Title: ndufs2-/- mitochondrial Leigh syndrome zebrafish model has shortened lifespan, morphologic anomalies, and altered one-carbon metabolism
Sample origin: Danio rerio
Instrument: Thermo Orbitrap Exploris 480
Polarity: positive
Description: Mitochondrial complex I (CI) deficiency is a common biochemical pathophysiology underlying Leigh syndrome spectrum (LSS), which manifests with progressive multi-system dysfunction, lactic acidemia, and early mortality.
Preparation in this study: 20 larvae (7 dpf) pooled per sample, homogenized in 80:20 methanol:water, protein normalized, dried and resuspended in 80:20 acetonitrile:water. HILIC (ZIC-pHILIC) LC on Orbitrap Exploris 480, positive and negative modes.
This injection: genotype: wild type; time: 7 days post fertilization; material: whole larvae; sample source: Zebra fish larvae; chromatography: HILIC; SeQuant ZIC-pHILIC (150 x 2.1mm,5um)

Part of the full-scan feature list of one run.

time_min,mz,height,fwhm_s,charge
8.09,786.602,1.1e5,30,-
8.09,174.076,1.0e5,14,-
8.09,772.275,9.7e4,9,-
8.11,491.158,1.2e6,10,-
8.11,326.109,8.9e5,10,-
8.11,399.130,5.9e5,10,-
8.11,849.200,4.9e5,10,1
8.11,997.330,4.6e5,10,-
8.11,1087.631,3.5e5,7,-
8.11,688.277,2.7e5,14,-
8.11,416.239,1.9e5,20,-
8.11,807.574,1.6e5,34,-
8.11,551.096,1.3e5,13,-
8.11,331.045,1.2e5,7,-
8.11,190.144,9.8e4,19,-
8.14,1087.905,7.2e5,10,-
8.14,263.051,3.5e5,9,-
8.14,1196.593,2.8e5,6,-
8.14,696.206,2.5e5,10,-
8.14,246.182,2.1e5,10,-
8.14,179.064,1.9e5,23,-
8.14,821.873,1.3e5,10,-
8.16,997.248,5.2e5,10,-
8.16,599.857,3.2e5,30,2
8.16,428.107,2.2e5,13,-
8.16,592.162,2.1e5,9,-
8.16,368.033,2.0e5,17,-
8.16,433.205,1.8e5,10,-
8.19,242.127,1.4e6,17,-
8.19,159.077,1.1e6,13,-
8.19,1087.814,9.0e5,11,-
8.19,367.133,9.0e5,11,-
8.19,125.000,8.4e5,17,-
8.19,997.413,5.9e5,13,-
8.19,184.068,5.8e5,14,-
8.19,156.042,3.4e5,13,-
8.19,195.123,2.9e5,4,-
8.19,367.129,2.7e5,13,-
8.19,339.108,2.6e5,7,-
8.19,943.653,2.3e5,13,-
8.19,252.108,2.2e5,10,-
8.19,421.112,2.2e5,13,-
8.19,91.785,2.0e5,10,-
8.19,243.122,1.9e5,10,-
8.19,531.157,1.8e5,9,-
8.19,367.163,1.7e5,9,-
8.19,264.055,1.4e5,20,-
8.19,290.270,1.1e5,29,-
8.19,91.785,1.1e5,11,-
8.21,131.053,1.2e6,10,-
8.21,368.137,9.0e5,11,-
8.21,572.188,6.7e5,9,-
8.21,1088.087,5.0e5,14,-
8.21,289.188,4.9e5,11,-
8.21,131.034,3.6e5,9,-
8.21,288.075,3.1e5,11,-
8.21,687.775,3.0e5,14,-
8.21,353.109,2.6e5,7,-
8.21,226.776,2.6e5,14,-
8.21,85.029,2.6e5,9,-
8.21,871.401,2.4e5,13,3
8.21,149.024,2.2e5,30,-
8.21,318.178,2.0e5,7,-
8.21,425.045,2.0e5,17,-
8.21,1077.001,1.9e5,14,-
8.21,997.747,1.8e5,7,-
8.21,443.094,1.8e5,11,-
8.21,1184.600,1.8e5,11,-
8.21,733.272,1.6e5,6,-
8.21,126.055,1.4e5,20,-
8.21,1184.899,1.4e5,9,-
8.23,395.162,1.0e6,23,-
8.23,987.502,7.0e5,7,-
8.23,987.418,5.6e5,7,-
8.23,149.058,5.5e5,9,-
8.23,701.322,5.4e5,11,1
8.23,911.617,5.3e5,7,-
8.23,428.180,4.8e5,9,-
8.23,1077.183,4.0e5,11,-
8.23,297.589,3.8e5,9,-
8.23,196.074,3.7e5,17,-
8.23,353.097,2.7e5,9,-
8.23,375.091,2.6e5,6,-
8.23,192.025,2.1e5,9,-
8.23,98.984,2.0e5,11,-
8.23,146.982,1.9e5,14,-
8.23,346.209,1.9e5,13,-
8.23,390.104,1.8e5,7,-
8.23,588.162,1.8e5,10,-
8.23,352.197,1.7e5,6,-
8.23,458.765,1.6e5,16,-
8.23,136.112,1.5e5,50,-
8.23,214.059,1.4e5,7,-
8.23,280.140,1.4e5,14,-
8.23,230.141,1.3e5,26,-
8.23,932.964,1.2e5,10,-
8.26,184.080,7.5e5,11,-
8.26,449.089,3.4e5,11,-
8.26,341.194,2.6e5,14,-
8.26,1077.456,2.5e5,14,-
8.26,1077.365,2.5e5,9,-
8.26,335.065,2.0e5,11,-
8.26,487.074,1.6e5,16,-
8.26,151.097,1.5e5,71,-
8.28,284.033,3.3e5,14,-
8.28,305.183,3.1e5,11,-
8.28,148.063,2.9e5,9,-
8.28,405.199,2.6e5,10,-
8.28,206.049,2.0e5,10,-
8.28,345.106,1.9e5,7,-
8.28,184.089,1.8e5,16,-
8.28,242.285,1.7e5,59,-
8.28,788.369,1.5e5,10,-
8.28,474.268,1.5e5,13,-
8.30,144.066,6.9e5,9,-
8.30,332.194,2.5e5,21,-
8.30,90.091,2.3e5,34,-
8.30,300.007,2.2e5,13,-
8.30,396.165,2.2e5,16,-
8.30,355.139,1.8e5,7,-
8.30,431.237,1.7e5,14,-
8.30,474.136,1.7e5,6,-
8.30,455.239,1.4e5,6,-
8.33,88.039,1.2e6,10,-
8.33,336.141,8.6e5,11,1
8.33,358.123,4.8e5,9,-
8.33,374.097,4.1e5,10,1
8.33,116.034,3.4e5,10,-
8.33,199.091,2.8e5,50,-
8.33,376.220,2.0e5,11,-
8.33,541.189,1.9e5,7,-
8.33,365.106,1.7e5,16,-
8.33,193.983,1.4e5,6,-
8.33,98.060,9.6e4,7,-
8.35,263.051,3.9e5,19,-
8.35,404.093,2.7e5,7,-
8.35,178.009,2.0e5,9,-
8.35,716.146,1.3e5,9,-
8.35,807.574,1.0e5,14,-
8.35,185.059,9.9e4,17,-
8.35,214.253,7.9e4,7,-
8.35,170.165,7.8e4,20,-
8.38,149.064,1.2e6,9,-
8.38,672.182,8.8e5,10,1
8.38,527.071,8.2e5,10,-
8.38,272.172,4.7e5,17,-
8.38,382.111,4.0e5,9,-
8.38,694.164,3.9e5,10,-
8.38,264.040,2.7e5,10,-
8.38,533.079,2.5e5,10,-
8.38,378.072,2.5e5,10,-
8.38,490.114,2.3e5,13,-
8.38,433.241,1.6e5,14,-
8.38,117.030,1.6e5,10,-
8.38,420.067,1.3e5,9,-
8.38,292.083,9.8e4,9,-
8.40,172.072,1.3e6,11,-
8.40,270.101,1.1e6,11,1
8.40,134.056,5.3e5,9,-
8.40,270.149,3.3e5,48,-
8.40,340.029,3.3e5,13,-
8.40,221.026,2.1e5,10,-
8.40,163.133,1.8e5,114,-
8.40,360.062,1.8e5,10,-
8.40,217.016,1.4e5,9,-
8.40,112.051,1.3e5,10,-
8.40,549.082,1.3e5,6,-
8.40,201.087,1.2e5,7,-
8.40,549.053,1.2e5,10,-
8.40,178.059,1.2e5,11,-
8.40,282.119,9.1e4,11,-
8.40,344.229,7.0e4,16,-
8.42,184.072,1.0e6,9,-
8.42,514.112,3.1e5,14,-
8.42,306.094,3.0e5,11,-
8.42,285.120,2.8e5,10,-
8.42,875.866,1.5e5,11,2
8.42,347.168,1.3e5,7,-
8.42,356.033,1.2e5,6,-
8.42,345.141,1.2e5,10,-
8.42,659.815,1.2e5,10,-
8.42,84.081,1.1e5,19,-
8.42,536.094,1.1e5,10,-
8.42,637.233,8.7e4,14,-
8.42,604.368,7.7e4,13,-
8.42,152.057,7.5e4,9,-
8.45,276.120,1.0e6,9,-
8.45,303.178,4.7e5,16,-
8.45,331.054,4.3e5,9,-
8.45,403.133,2.5e5,13,-
8.45,304.115,2.2e5,10,-
8.45,247.129,1.8e5,6,-
8.45,237.000,1.7e5,10,-
8.45,502.084,1.6e5,7,-
8.45,140.002,1.5e5,24,-
8.45,326.097,1.4e5,14,-
8.45,120.102,1.3e5,24,-
8.45,96.045,1.2e5,13,-
8.45,310.114,1.1e5,7,-
8.45,226.181,8.4e4,20,-
8.45,230.248,8.2e4,21,-
8.45,390.083,7.5e4,10,-
8.45,166.052,7.2e4,11,-
8.47,289.162,5.9e5,11,-
8.47,205.082,5.1e5,9,-
8.47,315.068,4.3e5,10,-
8.47,867.879,3.6e5,13,2
8.47,293.099,3.6e5,10,-
8.47,480.102,3.1e5,7,-
8.47,346.021,2.8e5,10,-
8.47,353.028,2.1e5,10,-
8.47,959.412,1.4e5,11,-
8.47,342.070,1.3e5,7,-
8.47,372.072,1.2e5,10,-
8.47,171.077,9.6e4,9,-
8.47,975.974,8.3e4,14,-
8.47,95.210,8.2e4,6,-
8.47,374.215,7.9e4,6,-
8.49,262.152,1.4e6,11,1
8.49,250.052,2.5e5,23,-
8.49,319.173,2.0e5,10,-
8.49,136.062,1.9e5,19,-
8.49,256.093,1.9e5,7,-
8.49,249.109,1.8e5,9,-
8.49,432.221,1.6e5,11,-
8.49,244.166,1.5e5,20,-
8.49,1051.447,1.4e5,16,-
8.49,297.035,1.4e5,9,-
8.49,188.140,1.0e5,10,-
8.49,1149.791,7.7e4,6,-
8.49,158.013,6.7e4,9,-
8.52,275.172,4.4e5,16,-
8.52,993.111,2.9e5,27,-
8.52,403.231,2.2e5,13,-
8.52,375.199,1.9e5,10,-
8.52,390.210,1.9e5,14,-
8.52,369.057,1.4e5,7,-
8.52,385.060,1.4e5,9,-
8.52,207.159,8.9e4,19,-
8.54,347.075,3.8e5,9,-
8.54,888.111,3.0e5,20,-
8.54,472.065,2.3e5,10,-
8.54,219.098,2.2e5,10,-
8.54,665.102,1.2e5,10,-
8.54,99.055,1.1e5,24,-
8.54,249.064,8.6e4,9,-
8.54,329.194,8.5e4,13,-
8.57,234.145,5.6e5,10,-
8.57,261.156,4.2e5,11,-
8.57,260.053,3.4e5,9,-
8.57,185.991,2.6e5,10,-
8.57,265.057,2.2e5,9,-
8.57,201.965,2.1e5,10,-
8.57,992.443,2.1e5,17,-
8.57,364.995,1.8e5,9,-
8.57,342.984,1.1e5,6,-
8.57,126.055,1.1e5,14,-
8.57,281.031,9.2e4,6,-
8.57,291.167,8.7e4,10,-
8.59,325.093,8.8e5,10,-
8.59,466.022,3.6e5,7,-
8.59,327.010,2.7e5,9,-
8.59,343.013,2.6e5,9,-
8.59,360.200,2.0e5,16,-
8.59,587.067,2.0e5,7,-
8.59,298.097,1.9e5,11,-
8.59,191.067,1.8e5,6,-
8.59,443.084,1.6e5,7,-
8.59,488.004,1.5e5,6,-
8.59,927.398,1.3e5,11,2
8.59,404.215,1.3e5,7,-
8.59,468.030,1.2e5,6,-
8.61,305.028,1.2e6,9,-
8.61,565.085,6.1e5,7,-
8.61,179.983,5.6e5,10,-
8.61,220.004,4.8e5,11,-
8.61,384.116,4.7e5,11,-
8.61,706.104,4.2e5,6,-
8.61,446.047,3.8e5,7,-
8.61,589.030,3.1e5,7,-
8.61,847.123,3.0e5,6,-
8.61,213.054,2.8e5,9,-
8.61,728.086,2.3e5,7,-
8.61,384.094,1.8e5,9,-
8.61,446.035,1.7e5,6,-
8.61,730.050,1.7e5,6,-
8.61,143.024,1.6e5,9,-
8.61,120.966,1.6e5,7,-
8.61,346.010,1.4e5,18,-
8.61,347.193,1.2e5,11,-
8.64,277.140,1.2e6,10,-
8.64,250.094,4.1e5,11,-
8.64,200.032,1.3e5,9,-
8.64,218.125,1.3e5,6,-
8.64,362.204,1.1e5,13,-
8.64,121.068,9.4e4,11,-
8.64,111.092,8.4e4,13,-
8.66,887.109,6.2e5,20,3
8.66,173.021,4.3e5,9,-
8.66,304.162,3.4e5,9,-
8.66,284.054,2.9e5,9,-
8.66,239.070,2.6e5,7,-
8.66,262.104,1.8e5,11,-
8.68,888.227,1.3e6,13,-
8.68,375.045,6.9e5,6,-
8.68,494.082,6.6e5,6,-
8.68,705.119,6.1e5,4,-
8.68,252.073,4.5e5,9,-
8.68,992.777,3.1e5,36,-
8.68,317.057,2.8e5,11,-
8.68,234.078,2.5e5,21,-
8.68,633.797,2.4e5,13,2
8.68,235.093,2.1e5,7,-
8.68,1156.491,1.9e5,11,-
8.68,98.984,1.7e5,6,-
8.68,888.445,1.7e5,11,-
8.68,302.064,1.6e5,11,-
8.68,560.080,1.5e5,6,-
8.71,176.056,9.9e5,9,-
8.71,768.124,4.9e5,16,-
8.71,888.459,3.9e5,20,-
8.71,413.084,2.8e5,9,-
8.71,960.576,2.3e5,6,-
8.71,958.161,2.1e5,6,-
8.73,405.069,1.4e6,6,-
8.73,986.172,1.4e6,7,1
8.73,1068.817,1.3e6,6,-
8.73,1021.180,1.2e6,7,-
8.73,1153.792,1.0e6,17,-
8.73,1048.993,1.0e6,14,-
8.73,1126.698,9.9e5,7,-
8.73,1048.083,8.4e5,6,-
8.73,1047.898,6.4e5,7,-
8.73,1087.910,6.3e5,10,-
8.73,1068.634,5.9e5,17,-
8.73,1091.690,5.5e5,6,-
8.73,961.577,5.2e5,9,-
8.73,1068.180,5.1e5,11,-
8.73,916.162,4.7e5,10,-
8.73,1174.896,4.2e5,7,-
8.73,1153.691,4.1e5,19,-
8.73,122.996,3.7e5,12,-
8.73,1048.267,3.4e5,13,-
8.73,1197.208,2.9e5,6,-
8.73,762.593,2.7e5,20,-
8.73,116.586,2.0e5,24,-
8.73,758.571,1.9e5,17,-
8.76,915.662,1.4e6,7,-
8.76,810.143,8.2e5,6,-
8.76,1127.198,6.3e5,6,-
8.76,750.625,5.3e5,7,-
8.76,1087.819,5.1e5,10,-
8.76,979.414,4.8e5,6,3
8.76,1152.591,4.1e5,14,-
8.76,954.572,3.1e5,16,-
8.76,1068.269,2.9e5,16,-
8.76,957.240,2.5e5,9,-
8.76,180.077,2.0e5,26,-
8.78,1161.707,1.1e6,6,-
8.78,1056.690,9.9e5,6,2
8.78,1154.895,8.5e5,13,-
8.78,343.113,8.5e5,9,-
8.78,979.499,8.4e5,9,-
8.78,1175.096,6.7e5,14,2
8.78,483.047,6.2e5,11,-
8.78,1162.207,5.0e5,7,-
8.78,845.653,4.4e5,7,-
8.78,1149.794,3.9e5,10,-
8.78,1067.180,3.8e5,9,-
8.78,979.916,3.4e5,16,-
8.78,672.071,3.1e5,14,-
8.78,960.743,2.8e5,16,-
8.78,979.999,2.5e5,13,-
8.78,239.149,2.5e5,366,-
8.78,1045.357,2.5e5,23,-
8.78,1150.395,2.4e5,13,-
8.78,788.618,2.3e5,21,-
8.78,606.146,2.3e5,11,-
8.78,116.596,2.3e5,16,-
8.78,956.992,1.9e5,19,-
8.78,338.145,1.8e5,29,-
8.78,703.576,1.6e5,21,-
8.78,834.602,1.6e5,24,-
8.80,656.098,1.2e6,14,1
8.80,1134.485,1.1e6,27,-
8.80,1068.360,1.0e6,9,-
8.80,1068.452,9.9e5,10,-
8.80,1175.297,9.6e5,11,-
8.80,325.103,8.5e5,13,-
8.80,887.919,8.4e5,14,-
8.80,1175.497,8.1e5,14,-
8.80,231.989,7.3e5,14,-
8.80,461.036,6.5e5,14,-
8.80,123.980,6.1e5,10,-
8.80,1148.692,5.7e5,7,1
8.80,263.124,5.1e5,13,-
8.80,1047.991,4.6e5,19,-
8.80,1175.798,3.8e5,13,-
8.80,226.776,3.6e5,13,-
8.80,333.118,3.5e5,13,-
